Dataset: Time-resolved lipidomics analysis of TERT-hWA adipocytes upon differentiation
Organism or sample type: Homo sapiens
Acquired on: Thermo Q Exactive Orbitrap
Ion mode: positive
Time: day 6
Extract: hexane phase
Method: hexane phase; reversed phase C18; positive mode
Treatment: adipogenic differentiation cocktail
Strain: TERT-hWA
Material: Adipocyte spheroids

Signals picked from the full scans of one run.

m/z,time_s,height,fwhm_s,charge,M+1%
631.4735,541,5.9e4,11,-,-
514.8762,541,4.1e4,303,-,-
499.2896,544,6.1e4,16,-,-
298.3473,544,2.3e4,21,-,-
494.3351,546,3.3e4,19,-,-
328.2483,546,2.5e4,21,-,-
344.2070,546,2.3e4,19,-,-
255.0590,549,2.3e5,300,-,-
367.1734,549,3.5e4,80,-,-
368.8721,549,3.3e4,65,-,-
439.8725,549,3.0e4,62,-,-
271.2271,549,2.8e4,46,-,-
300.1810,552,4.4e4,343,-,-
392.2656,552,2.9e4,27,-,-
629.3733,554,9.6e4,14,-,-
845.4948,554,7.2e4,11,-,-
691.4862,554,4.3e4,11,-,-
736.5441,554,4.2e4,11,-,-
381.3415,554,2.6e4,19,-,-
652.4502,557,2.4e5,11,1,51
624.4187,557,1.4e5,11,-,-
607.3923,557,1.3e5,11,-,-
604.4008,557,1.1e5,11,-,-
632.4321,557,9.6e4,11,-,-
504.4996,557,7.1e4,19,-,-
346.3473,557,3.8e4,11,-,-
309.1313,557,3.5e4,73,-,-
259.2056,557,2.9e4,75,-,-
760.6099,560,3.7e4,14,-,-
253.2163,560,3.1e4,75,-,-
381.1891,560,2.9e4,48,-,-
486.7982,560,2.9e4,24,-,-
554.1964,560,2.8e4,38,-,-
672.5262,560,2.7e4,22,-,-
614.4576,562,2.6e5,11,1,47
631.4970,562,1.8e5,11,-,-
570.4037,562,1.5e5,11,-,-
586.4410,562,8.6e4,11,-,-
820.7791,562,4.2e4,212,-,-
360.2382,562,3.5e4,134,-,-
554.4789,565,2.3e5,11,-,-
713.4572,565,1.4e5,41,1,51
525.3928,565,4.5e4,32,-,-
283.1904,565,2.9e4,40,-,-
278.1318,565,2.8e4,30,-,-
544.4582,568,2.6e5,16,1,33
710.4917,568,1.6e5,11,-,-
672.4997,568,1.6e5,11,-,-
760.2015,568,1.1e5,13,1,77
572.4889,568,1.0e5,16,-,-
565.3878,568,5.6e4,11,-,-
316.1757,568,3.4e4,113,-,-
601.4722,568,3.0e4,43,-,-
610.4089,571,2.0e5,11,1,42
715.4448,571,1.1e5,11,-,-
959.6599,571,1.0e5,13,-,-
305.1362,571,8.8e4,11,-,-
640.5884,571,6.0e4,30,-,-
666.6042,571,4.7e4,21,-,-
742.7629,571,3.4e4,83,-,-
283.1157,571,3.4e4,57,-,-
330.1704,571,3.3e4,51,-,-
787.8422,571,3.1e4,54,-,-
326.2690,571,3.0e4,40,-,-
273.1390,571,2.9e4,30,-,-
251.1641,573,4.1e4,292,-,-
503.4099,573,3.8e4,24,-,-
255.1214,573,3.5e4,30,-,-
252.1811,573,3.4e4,43,-,-
631.8096,573,3.2e4,94,-,-
507.3480,576,9.5e4,11,-,-
844.7942,576,3.2e4,78,-,-
581.3973,579,8.8e4,11,-,-
359.2543,579,5.2e4,391,-,-
300.2538,579,3.8e4,150,-,-
480.1586,579,3.0e4,35,-,-
327.3819,579,2.7e4,70,-,-
327.1419,581,5.9e4,308,-,-
310.2231,581,3.9e4,172,-,-
377.3268,581,3.4e4,59,-,-
320.2435,581,3.0e4,22,-,-
620.7767,581,2.8e4,27,-,-
431.2387,584,4.0e4,116,-,-
337.2351,584,3.8e4,177,-,-
489.8767,584,3.6e4,177,-,-
350.9875,587,5.2e4,260,-,-
433.3655,587,4.3e4,27,-,-
336.2384,587,3.4e4,35,-,-
348.2386,587,2.9e4,19,-,-
397.1839,587,2.6e4,16,-,-
536.8789,587,2.6e4,22,-,-
261.1102,590,6.5e4,297,-,-
373.0698,590,4.0e4,257,-,-
253.1422,590,3.9e4,204,-,-
845.8003,590,3.3e4,16,-,-
404.2647,590,3.3e4,19,-,-
355.2812,590,3.2e4,22,-,-
383.3314,592,4.3e4,14,-,-
257.0999,592,3.2e4,59,-,-
293.2884,592,2.6e4,14,-,-
